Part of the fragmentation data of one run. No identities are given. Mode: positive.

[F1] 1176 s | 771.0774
m/z 147.065: 99 / 149.045: 659 / 167.055: 125 / 221.084: 260 / 225.042: 102 / 239.095: 114 / 281.051: 126 / 285.009: 56 / 299.061: 126 / 400.984: 76 / 460.951: 398 / 534.969: 55 / 594.936: 1000 / 608.987: 93.

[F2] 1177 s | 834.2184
m/z 149.045: 61 / 223.063: 304 / 225.043: 141 / 266.998: 86 / 281.050: 314 / 285.009: 284 / 299.061: 298 / 341.017: 187 / 355.069: 1000 / 359.028: 202 / 371.101: 50 / 429.088: 85.

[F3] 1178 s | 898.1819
m/z 773.212: 52 / 774.345: 131 / 775.223: 191 / 789.186: 82 / 790.221: 109 / 791.118: 439 / 849.379: 80 / 863.184: 170 / 865.000: 46 / 880.438: 331 / 881.240: 1000.

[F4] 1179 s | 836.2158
m/z 223.063: 425 / 225.044: 192 / 281.050: 390 / 283.048: 143 / 285.009: 331 / 299.061: 361 / 300.062: 137 / 301.058: 151 / 341.016: 174 / 343.014: 133 / 355.069: 1000 / 356.070: 494 / 357.067: 706 / 359.028: 196.

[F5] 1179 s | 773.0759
m/z 147.065: 116 / 149.045: 750 / 167.055: 130 / 184.072: 86 / 221.085: 232 / 225.043: 87 / 239.094: 89 / 460.949: 174 / 461.952: 124 / 462.949: 266 / 594.937: 237 / 595.935: 271 / 596.934: 1000 / 610.987: 97.

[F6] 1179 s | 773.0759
m/z 221.072: 69 / 477.088: 80 / 549.094: 92 / 550.107: 76 / 551.072: 269 / 609.121: 53 / 610.072: 46 / 611.073: 256 / 643.426: 46 / 683.047: 87 / 684.113: 188 / 685.080: 1000 / 754.742: 46 / 755.647: 130.

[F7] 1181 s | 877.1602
m/z 577.386: 363 / 591.423: 191 / 603.713: 242 / 747.509: 296 / 771.215: 1000 / 789.014: 210 / 803.646: 243 / 817.134: 336 / 817.845: 177 / 819.547: 245 / 845.323: 208 / 859.129: 782 / 859.858: 854 / 860.675: 347.

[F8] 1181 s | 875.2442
m/z 555.277: 123 / 575.607: 229 / 577.581: 200 / 601.653: 182 / 655.461: 124 / 744.434: 203 / 745.516: 445 / 755.589: 127 / 814.665: 133 / 815.544: 572 / 816.668: 144 / 831.348: 172 / 856.635: 521 / 857.711: 1000.

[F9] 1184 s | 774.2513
m/z 149.045: 131 / 223.063: 167 / 281.051: 182 / 282.051: 101 / 285.009: 412 / 286.010: 209 / 299.061: 171 / 300.062: 96 / 341.018: 221 / 342.018: 203 / 355.070: 1000 / 356.070: 864 / 359.028: 321 / 360.028: 233.

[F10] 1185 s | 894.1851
m/z 355.201: 41 / 757.156: 62 / 771.149: 184 / 786.549: 49 / 787.258: 343 / 806.306: 48 / 833.632: 49 / 834.660: 51 / 845.189: 249 / 859.294: 175 / 861.238: 155 / 875.778: 107 / 877.041: 1000 / 878.351: 40.

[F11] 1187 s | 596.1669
m/z 149.045: 154 / 221.084: 289 / 239.095: 114 / 266.999: 73 / 281.051: 165 / 285.009: 258 / 299.061: 167 / 344.976: 41 / 355.069: 1000 / 400.984: 132 / 415.036: 104 / 418.995: 57.

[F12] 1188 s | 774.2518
m/z 149.045: 95 / 184.074: 76 / 223.064: 147 / 225.043: 109 / 266.999: 84 / 281.051: 161 / 285.009: 283 / 299.061: 177 / 341.018: 226 / 355.069: 1000 / 359.028: 277 / 429.084: 68.

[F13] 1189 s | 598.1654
m/z 149.045: 271 / 221.084: 434 / 223.081: 155 / 239.095: 175 / 281.051: 169 / 283.048: 138 / 285.009: 283 / 286.009: 156 / 287.006: 194 / 299.061: 193 / 355.069: 755 / 356.070: 603 / 357.067: 1000 / 402.982: 168.

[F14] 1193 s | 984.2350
m/z 503.202: 284 / 651.529: 279 / 671.829: 285 / 727.214: 511 / 822.141: 444 / 853.738: 283 / 895.027: 318 / 896.141: 1000 / 924.848: 397 / 926.022: 453 / 934.935: 285 / 966.121: 710 / 966.850: 512 / 968.231: 695.

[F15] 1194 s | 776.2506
m/z 223.063: 229 / 281.050: 281 / 283.048: 155 / 285.009: 339 / 287.006: 178 / 299.061: 310 / 341.017: 274 / 343.014: 220 / 355.069: 1000 / 356.070: 557 / 357.067: 795 / 359.027: 317 / 360.028: 147 / 361.026: 210.

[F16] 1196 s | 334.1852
m/z 97.064: 333 / 109.125: 207 / 113.150: 188 / 131.134: 190 / 157.118: 159 / 167.135: 170 / 169.168: 160 / 171.098: 298 / 215.154: 162 / 257.259: 167 / 274.259: 149 / 299.122: 286 / 316.161: 832 / 317.165: 1000.

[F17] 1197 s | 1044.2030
m/z 856.667: 310 / 913.666: 262 / 954.333: 330 / 956.334: 313 / 983.902: 1000 / 984.948: 451 / 985.862: 489 / 986.804: 319 / 993.174: 513 / 999.541: 366 / 1008.157: 402 / 1009.273: 486 / 1025.994: 808 / 1026.894: 662.

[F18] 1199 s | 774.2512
m/z 149.045: 93 / 221.084: 43 / 223.063: 151 / 225.042: 70 / 266.998: 80 / 281.050: 222 / 285.009: 296 / 299.061: 235 / 341.017: 273 / 355.069: 1000 / 359.028: 277 / 371.100: 63 / 429.088: 99.

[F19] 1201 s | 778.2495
m/z 299.117: 338 / 357.142: 744 / 371.135: 399 / 372.170: 487 / 373.115: 902 / 374.178: 420 / 375.153: 491 / 431.169: 462 / 446.143: 337 / 447.128: 1000 / 448.166: 582 / 449.172: 601 / 521.221: 418 / 760.574: 365.

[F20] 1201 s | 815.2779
m/z 93.126: 156 / 123.040: 182 / 131.881: 157 / 181.083: 208 / 184.073: 473 / 193.882: 161 / 201.240: 156 / 443.042: 186 / 515.131: 173 / 586.630: 182 / 768.491: 161 / 796.575: 1000 / 797.580: 611 / 810.927: 158.

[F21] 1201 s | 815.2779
m/z 381.249: 148 / 425.204: 139 / 467.308: 137 / 569.340: 157 / 683.373: 232 / 685.448: 313 / 725.363: 215 / 754.935: 149 / 755.631: 288 / 757.521: 149 / 769.813: 183 / 796.676: 434 / 797.706: 1000 / 805.958: 128.

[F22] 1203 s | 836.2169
m/z 699.300: 41 / 729.284: 47 / 818.005: 100 / 819.167: 1000.

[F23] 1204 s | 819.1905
m/z 624.293: 71 / 625.137: 183 / 699.158: 320 / 711.238: 80 / 712.238: 208 / 713.199: 1000 / 727.306: 84 / 728.314: 101 / 729.225: 565 / 787.183: 408 / 800.684: 73 / 801.441: 364 / 802.613: 47 / 803.352: 74.

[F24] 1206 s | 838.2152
m/z 349.400: 64 / 445.394: 67 / 620.552: 65 / 692.674: 65 / 707.671: 70 / 715.228: 148 / 731.170: 121 / 777.917: 61 / 778.681: 62 / 788.913: 88 / 802.609: 87 / 805.088: 91 / 820.525: 305 / 821.332: 1000.

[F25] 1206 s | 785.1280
m/z 149.045: 1000 / 167.055: 169 / 184.073: 336 / 221.084: 683 / 225.042: 247 / 239.094: 271 / 281.051: 147 / 299.061: 175 / 359.027: 150 / 400.983: 339 / 418.996: 143 / 475.001: 141 / 534.970: 884 / 608.988: 340.

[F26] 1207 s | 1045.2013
m/z 869.199: 46 / 905.993: 61 / 980.199: 45 / 985.378: 63 / 987.637: 54 / 994.263: 1000 / 1009.596: 279 / 1010.267: 759 / 1010.876: 65 / 1026.816: 90 / 1027.874: 72 / 1028.726: 45.

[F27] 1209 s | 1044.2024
m/z 891.180: 103 / 905.182: 166 / 956.052: 53 / 979.194: 222 / 983.933: 118 / 993.191: 637 / 995.368: 49 / 1009.217: 1000 / 1011.295: 42 / 1025.756: 146 / 1027.101: 183.

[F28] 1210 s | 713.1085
m/z 221.151: 121 / 367.267: 73 / 453.348: 72 / 489.131: 86 / 491.140: 233 / 511.436: 74 / 551.166: 330 / 583.475: 104 / 624.140: 155 / 625.177: 1000 / 653.484: 124 / 655.476: 121 / 694.720: 169 / 695.551: 317.

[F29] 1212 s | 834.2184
m/z 355.124: 113 / 504.147: 97 / 505.226: 150 / 697.112: 130 / 711.379: 110 / 727.167: 208 / 743.025: 165 / 773.791: 108 / 785.316: 115 / 799.420: 111 / 801.325: 163 / 815.818: 180 / 816.736: 399 / 817.346: 1000.

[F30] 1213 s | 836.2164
m/z 477.165: 101 / 635.333: 127 / 713.282: 108 / 745.348: 125 / 762.665: 105 / 776.621: 124 / 787.312: 153 / 790.788: 87 / 800.623: 108 / 801.376: 131 / 803.376: 111 / 817.538: 202 / 818.740: 1000 / 819.415: 780.

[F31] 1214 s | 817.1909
m/z 534.955: 101 / 595.075: 110 / 623.126: 218 / 687.554: 267 / 697.226: 279 / 711.166: 1000 / 727.151: 495 / 728.991: 243 / 756.977: 167 / 757.641: 242 / 785.343: 334 / 799.075: 582 / 799.718: 476 / 800.615: 128.

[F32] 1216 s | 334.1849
m/z 109.150: 232 / 113.142: 185 / 123.121: 101 / 139.175: 101 / 149.121: 131 / 157.173: 208 / 167.153: 174 / 169.130: 163 / 171.192: 230 / 215.256: 352 / 274.208: 229 / 299.206: 216 / 316.202: 1000 / 317.173: 880.

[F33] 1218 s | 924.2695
m/z 267.052: 47 / 281.070: 60 / 340.963: 159 / 355.065: 549 / 359.026: 50 / 371.090: 100 / 429.082: 1000 / 445.211: 106 / 503.003: 125 / 577.223: 59 / 651.126: 105 / 873.181: 53 / 875.201: 51 / 906.194: 56.

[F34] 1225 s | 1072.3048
m/z 281.066: 194 / 341.167: 118 / 355.102: 755 / 356.211: 425 / 371.048: 217 / 429.143: 459 / 430.125: 429 / 445.179: 215 / 446.213: 158 / 503.120: 410 / 504.230: 300 / 578.244: 109 / 1037.815: 807 / 1038.505: 1000.

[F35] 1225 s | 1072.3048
m/z 267.056: 97 / 281.061: 254 / 299.068: 79 / 341.075: 197 / 355.084: 901 / 371.179: 229 / 429.170: 735 / 445.141: 269 / 503.140: 614 / 577.212: 130 / 799.322: 66 / 1035.587: 87 / 1036.599: 324 / 1037.406: 1000.

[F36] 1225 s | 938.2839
m/z 149.045: 185 / 221.082: 51 / 223.063: 128 / 225.042: 73 / 237.079: 627 / 266.999: 110 / 281.051: 271 / 285.009: 385 / 299.062: 229 / 341.017: 357 / 355.069: 1000 / 359.028: 416 / 415.035: 56 / 429.086: 144.

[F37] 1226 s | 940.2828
m/z 341.138: 127 / 355.041: 413 / 356.087: 221 / 357.155: 237 / 371.197: 87 / 429.199: 650 / 430.129: 407 / 431.102: 617 / 445.007: 115 / 447.197: 108 / 505.176: 112 / 890.510: 368 / 891.251: 1000 / 905.251: 417.

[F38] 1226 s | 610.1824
m/z 149.045: 154 / 221.084: 295 / 239.095: 112 / 266.999: 67 / 281.051: 167 / 285.009: 242 / 299.061: 168 / 344.976: 43 / 355.069: 1000 / 400.984: 145 / 415.036: 108 / 418.995: 55.

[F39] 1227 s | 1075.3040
m/z 281.027: 106 / 355.095: 290 / 356.112: 189 / 357.110: 237 / 358.168: 124 / 429.186: 123 / 430.250: 143 / 431.185: 110 / 503.166: 126 / 504.171: 176 / 505.240: 186 / 506.243: 96 / 1038.926: 119 / 1040.260: 1000.

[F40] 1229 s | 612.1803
m/z 149.045: 270 / 221.084: 397 / 223.080: 127 / 239.094: 157 / 281.051: 177 / 285.009: 269 / 286.009: 132 / 287.006: 172 / 299.061: 178 / 355.069: 786 / 356.070: 650 / 357.067: 1000 / 402.982: 164 / 417.034: 133.

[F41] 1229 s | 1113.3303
m/z 597.546: 306 / 669.802: 283 / 695.402: 357 / 741.406: 421 / 757.204: 342 / 803.145: 416 / 817.194: 286 / 891.360: 1000 / 897.390: 327 / 982.042: 615 / 983.593: 399 / 1008.888: 558 / 1025.199: 689 / 1076.172: 627.

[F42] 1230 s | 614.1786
m/z 149.044: 281 / 221.084: 281 / 222.084: 157 / 223.081: 249 / 283.047: 167 / 285.008: 171 / 286.009: 169 / 287.006: 354 / 301.058: 173 / 355.069: 219 / 356.070: 389 / 357.067: 1000 / 358.067: 597 / 359.065: 457.

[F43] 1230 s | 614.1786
m/z 283.074: 55 / 355.150: 280 / 356.194: 510 / 357.133: 1000 / 358.085: 736 / 359.065: 438 / 373.140: 52 / 374.125: 45 / 580.154: 69 / 581.146: 73 / 596.225: 47 / 597.218: 42.

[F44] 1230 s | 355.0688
m/z 267.036: 1000 / 268.966: 130 / 285.036: 471 / 339.049: 86.

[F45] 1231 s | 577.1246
m/z 147.065: 117 / 149.045: 678 / 167.055: 121 / 221.084: 1000 / 239.094: 334 / 267.001: 88 / 281.051: 402 / 285.009: 324 / 299.061: 458 / 344.975: 200 / 355.070: 596 / 400.984: 547 / 415.037: 216 / 418.994: 250.

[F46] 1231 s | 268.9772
m/z 123.138: 144 / 127.108: 47 / 135.178: 70 / 153.126: 54 / 163.137: 86 / 169.143: 120 / 209.176: 222 / 211.197: 188 / 223.175: 74 / 233.256: 144 / 250.179: 41 / 251.306: 1000 / 252.229: 57.

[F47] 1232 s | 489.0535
m/z 149.044: 213 / 167.055: 50 / 400.984: 1000 / 418.994: 425.

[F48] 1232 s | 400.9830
m/z 199.190: 77 / 299.259: 490 / 300.210: 872 / 301.318: 133 / 311.310: 534 / 312.263: 90 / 341.158: 86 / 355.388: 68 / 365.262: 70 / 382.389: 174 / 383.281: 481 / 384.307: 58 / 385.984: 1000 / 392.741: 63.

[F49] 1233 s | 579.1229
m/z 221.097: 539 / 222.091: 136 / 223.181: 233 / 239.118: 133 / 281.126: 210 / 282.118: 146 / 283.237: 161 / 299.118: 174 / 355.185: 522 / 356.119: 300 / 357.104: 1000 / 416.227: 124 / 417.087: 520 / 491.161: 375.

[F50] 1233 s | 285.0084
m/z 157.109: 101 / 169.108: 81 / 173.152: 72 / 183.090: 259 / 185.027: 51 / 187.136: 120 / 197.810: 131 / 222.954: 55 / 225.172: 289 / 239.277: 293 / 240.302: 91 / 266.303: 53 / 267.136: 241 / 268.951: 1000.

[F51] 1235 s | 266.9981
m/z 250.966: 12 / 266.999: 1000.

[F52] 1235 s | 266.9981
m/z 123.114: 369 / 153.087: 95 / 169.131: 519 / 183.189: 116 / 203.253: 169 / 207.193: 344 / 209.112: 324 / 221.216: 261 / 225.125: 120 / 230.288: 232 / 231.295: 140 / 248.238: 127 / 249.134: 1000 / 251.059: 106.

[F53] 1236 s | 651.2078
m/z 349.325: 227 / 367.289: 261 / 393.317: 228 / 439.387: 202 / 463.426: 282 / 521.532: 484 / 563.555: 299 / 590.772: 253 / 591.535: 369 / 593.442: 547 / 605.547: 337 / 615.525: 266 / 632.622: 379 / 633.619: 1000.

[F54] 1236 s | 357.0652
m/z 266.998: 67 / 267.999: 115 / 268.996: 190 / 270.974: 27 / 285.009: 283 / 286.009: 416 / 287.006: 653 / 357.067: 1000.

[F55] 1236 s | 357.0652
m/z 267.032: 244 / 268.007: 275 / 269.046: 1000 / 270.097: 46 / 271.085: 114 / 284.997: 147 / 286.068: 141 / 287.045: 404 / 341.101: 97.

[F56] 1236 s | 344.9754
m/z 121.054: 59 / 147.110: 60 / 220.932: 73 / 243.118: 74 / 244.304: 106 / 267.215: 85 / 271.099: 107 / 284.311: 110 / 287.337: 78 / 299.123: 154 / 301.161: 59 / 326.364: 99 / 327.344: 1000 / 328.332: 124.

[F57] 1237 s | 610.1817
m/z 149.045: 157 / 221.084: 280 / 239.095: 118 / 266.999: 68 / 281.051: 169 / 285.009: 246 / 299.061: 168 / 344.976: 45 / 355.069: 1000 / 400.984: 129 / 415.036: 102 / 418.995: 57.

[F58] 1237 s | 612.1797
m/z 149.045: 258 / 221.084: 388 / 223.081: 149 / 239.094: 142 / 281.050: 173 / 285.009: 277 / 286.009: 115 / 287.006: 164 / 299.061: 203 / 355.069: 734 / 356.070: 554 / 357.067: 1000 / 402.982: 165 / 417.035: 141.

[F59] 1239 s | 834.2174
m/z 355.091: 54 / 429.208: 50 / 503.113: 45 / 711.214: 59 / 727.246: 152 / 785.225: 42 / 799.353: 141 / 801.115: 59 / 815.659: 91 / 817.161: 1000 / 817.826: 58.

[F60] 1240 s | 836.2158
m/z 713.325: 41 / 728.462: 43 / 729.184: 70 / 787.246: 52 / 801.124: 190 / 803.226: 55 / 817.708: 78 / 819.093: 1000.

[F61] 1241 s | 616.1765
m/z 149.045: 190 / 151.041: 182 / 223.080: 369 / 224.082: 150 / 287.006: 265 / 288.007: 187 / 289.004: 158 / 301.058: 167 / 357.068: 589 / 358.067: 623 / 359.065: 1000 / 360.067: 333 / 361.061: 279 / 404.981: 226.

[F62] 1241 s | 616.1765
m/z 285.157: 65 / 356.050: 144 / 357.139: 589 / 358.159: 636 / 359.163: 1000 / 360.167: 452 / 361.158: 290 / 375.179: 73 / 581.525: 67 / 583.179: 133 / 597.703: 78 / 598.519: 155 / 599.358: 178 / 607.547: 62.

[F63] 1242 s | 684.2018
m/z 147.065: 154 / 149.045: 995 / 221.084: 1000 / 225.043: 375 / 239.094: 422 / 281.051: 170 / 285.008: 259 / 299.060: 148 / 341.017: 456 / 355.069: 433 / 359.028: 425 / 400.984: 711 / 418.996: 209 / 475.002: 520.

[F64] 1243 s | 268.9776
m/z 109.114: 141 / 123.123: 187 / 127.073: 62 / 163.206: 83 / 169.162: 58 / 181.143: 117 / 205.246: 67 / 207.235: 63 / 209.140: 211 / 211.153: 80 / 223.192: 116 / 227.022: 57 / 233.204: 363 / 251.195: 1000.

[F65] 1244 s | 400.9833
m/z 143.010: 11 / 199.072: 59 / 200.076: 30 / 283.263: 28 / 311.294: 243 / 312.297: 39 / 382.404: 13 / 383.327: 14 / 400.984: 1000.

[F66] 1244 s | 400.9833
m/z 199.066: 138 / 200.111: 79 / 283.309: 88 / 299.165: 486 / 300.179: 1000 / 301.167: 162 / 311.331: 530 / 312.316: 152 / 341.207: 65 / 365.347: 79 / 382.342: 232 / 383.311: 429 / 384.196: 60 / 386.059: 79.

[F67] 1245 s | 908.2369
m/z 149.045: 100 / 223.063: 268 / 225.043: 148 / 266.999: 76 / 281.050: 321 / 285.009: 303 / 299.061: 302 / 341.017: 294 / 355.069: 1000 / 359.028: 319 / 371.100: 47 / 415.035: 42 / 429.088: 140.

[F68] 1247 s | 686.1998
m/z 523.492: 45 / 651.593: 42 / 653.133: 700 / 667.848: 69 / 669.212: 1000.

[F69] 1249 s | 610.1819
m/z 149.045: 152 / 221.084: 288 / 239.094: 122 / 266.999: 73 / 281.050: 171 / 285.009: 246 / 299.061: 159 / 355.069: 1000 / 400.984: 131 / 415.036: 106 / 418.994: 60.

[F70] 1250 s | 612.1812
m/z 149.045: 235 / 221.084: 383 / 223.081: 140 / 239.094: 149 / 281.050: 176 / 283.047: 125 / 285.009: 266 / 287.006: 179 / 299.061: 156 / 301.058: 122 / 355.069: 740 / 356.070: 547 / 357.067: 1000 / 402.981: 175.

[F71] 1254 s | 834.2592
m/z 266.958: 126 / 281.024: 216 / 285.019: 96 / 340.977: 226 / 355.095: 1000 / 371.086: 641 / 429.065: 772 / 445.098: 583 / 503.221: 266 / 519.232: 151 / 773.742: 101 / 785.295: 91 / 816.636: 200 / 817.510: 303.

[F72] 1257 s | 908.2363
m/z 149.045: 96 / 223.063: 200 / 225.042: 107 / 266.999: 90 / 281.050: 275 / 285.009: 308 / 299.061: 269 / 341.017: 288 / 355.069: 1000 / 359.027: 291 / 371.100: 43 / 429.088: 113.

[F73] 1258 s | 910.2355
m/z 223.063: 292 / 225.043: 184 / 281.050: 361 / 285.009: 407 / 299.061: 346 / 341.017: 289 / 342.018: 125 / 343.015: 132 / 355.069: 1000 / 356.070: 519 / 357.067: 529 / 359.028: 328 / 360.028: 134 / 361.025: 161.

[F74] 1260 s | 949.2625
m/z 688.741: 65 / 757.094: 98 / 789.637: 60 / 819.620: 114 / 845.205: 223 / 864.423: 52 / 888.825: 100 / 889.567: 82 / 904.833: 60 / 913.645: 97 / 930.972: 235 / 931.825: 403 / 932.671: 227 / 933.309: 1000.

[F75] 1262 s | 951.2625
m/z 773.102: 74 / 820.939: 77 / 821.697: 71 / 847.254: 207 / 861.590: 93 / 863.597: 112 / 865.253: 67 / 890.595: 71 / 893.161: 116 / 915.193: 62 / 915.967: 77 / 932.750: 90 / 933.914: 330 / 935.169: 1000.

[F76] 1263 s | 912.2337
m/z 223.063: 343 / 225.046: 275 / 281.051: 369 / 285.009: 403 / 287.005: 381 / 299.061: 387 / 301.057: 333 / 343.015: 360 / 355.069: 866 / 356.069: 654 / 357.067: 1000 / 358.066: 397 / 359.061: 265 / 361.026: 341.

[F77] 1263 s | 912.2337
m/z 281.142: 314 / 343.148: 362 / 355.110: 407 / 356.086: 315 / 357.150: 611 / 371.116: 440 / 372.163: 491 / 373.134: 864 / 429.154: 326 / 431.132: 509 / 446.265: 331 / 447.238: 1000 / 448.196: 313 / 449.145: 439.

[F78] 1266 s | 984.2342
m/z 481.398: 526 / 729.438: 429 / 769.601: 412 / 855.694: 585 / 897.789: 542 / 911.583: 827 / 923.969: 383 / 925.022: 710 / 925.892: 751 / 938.686: 383 / 941.621: 400 / 944.726: 522 / 967.222: 1000 / 967.909: 789.

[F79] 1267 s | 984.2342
m/z 725.230: 209 / 754.381: 239 / 778.427: 266 / 803.147: 267 / 864.712: 221 / 896.098: 340 / 899.411: 196 / 924.044: 262 / 925.362: 343 / 926.414: 225 / 940.328: 272 / 948.677: 472 / 965.950: 1000 / 966.912: 691.

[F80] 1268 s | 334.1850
m/z 99.085: 155 / 101.113: 270 / 109.141: 127 / 115.099: 134 / 123.160: 142 / 131.055: 107 / 157.153: 132 / 169.091: 236 / 171.131: 193 / 215.203: 136 / 274.293: 132 / 299.237: 193 / 316.188: 823 / 317.225: 1000.

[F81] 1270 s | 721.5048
m/z 283.329: 497 / 393.372: 291 / 419.152: 264 / 461.333: 305 / 507.451: 262 / 574.565: 438 / 591.359: 290 / 661.626: 766 / 663.519: 630 / 689.561: 464 / 703.069: 385 / 703.736: 1000 / 704.697: 564 / 713.278: 248.

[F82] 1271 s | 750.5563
m/z 283.313: 147 / 311.331: 107 / 318.990: 116 / 562.381: 92 / 593.501: 111 / 629.496: 133 / 644.980: 102 / 662.387: 119 / 663.480: 1000 / 690.461: 223 / 704.708: 104 / 731.936: 321 / 732.817: 277 / 733.557: 239.

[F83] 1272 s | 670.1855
m/z 149.045: 321 / 221.084: 428 / 225.043: 307 / 239.094: 175 / 266.999: 71 / 281.050: 163 / 285.009: 222 / 299.061: 167 / 341.017: 939 / 355.069: 704 / 359.028: 1000 / 400.984: 161 / 429.088: 394 / 475.003: 77.

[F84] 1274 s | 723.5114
m/z 284.149: 79 / 437.289: 87 / 479.230: 105 / 593.420: 193 / 635.569: 110 / 649.479: 128 / 662.116: 74 / 663.527: 884 / 664.590: 1000 / 665.476: 139 / 679.572: 131 / 704.753: 117 / 705.685: 649 / 706.646: 406.

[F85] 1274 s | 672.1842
m/z 149.045: 643 / 221.084: 635 / 225.043: 491 / 285.009: 299 / 341.017: 908 / 342.017: 648 / 343.015: 744 / 355.069: 607 / 356.070: 460 / 357.067: 515 / 359.027: 1000 / 360.028: 651 / 361.025: 863 / 431.086: 410.

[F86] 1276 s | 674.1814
m/z 149.045: 469 / 221.084: 375 / 223.080: 382 / 225.043: 316 / 342.017: 394 / 343.015: 1000 / 344.015: 391 / 345.013: 400 / 357.067: 637 / 360.028: 406 / 361.025: 949 / 362.025: 369 / 363.023: 398 / 431.085: 336.

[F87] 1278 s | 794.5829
m/z 283.289: 166 / 523.647: 268 / 664.643: 255 / 673.422: 199 / 706.561: 164 / 734.378: 711 / 735.479: 207 / 736.745: 365 / 748.715: 169 / 759.011: 171 / 759.771: 222 / 775.726: 549 / 776.715: 1000 / 777.622: 523.

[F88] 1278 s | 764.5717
m/z 102.127: 1000 / 255.232: 57 / 269.247: 56 / 283.262: 190 / 746.409: 90.

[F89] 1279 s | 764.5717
m/z 255.218: 35 / 283.237: 38 / 478.290: 32 / 634.459: 78 / 663.979: 34 / 703.688: 56 / 704.534: 87 / 706.366: 64 / 729.351: 81 / 745.615: 73 / 746.521: 254 / 747.433: 195 / 748.687: 50 / 764.564: 1000.

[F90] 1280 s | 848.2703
m/z 149.044: 82 / 223.063: 142 / 225.043: 68 / 237.080: 53 / 266.999: 78 / 281.051: 255 / 285.009: 330 / 299.061: 225 / 341.017: 312 / 355.069: 1000 / 359.027: 289 / 371.103: 44 / 429.088: 105.

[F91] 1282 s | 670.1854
m/z 149.045: 321 / 221.084: 444 / 225.043: 312 / 239.094: 152 / 266.998: 58 / 281.050: 149 / 285.009: 239 / 299.061: 161 / 341.017: 926 / 355.069: 726 / 359.028: 1000 / 400.984: 165 / 429.088: 393 / 475.002: 72.

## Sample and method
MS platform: LTQ Velos ETD
Method: LC-MS/MS lipidomics positive mode
Run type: blank
Data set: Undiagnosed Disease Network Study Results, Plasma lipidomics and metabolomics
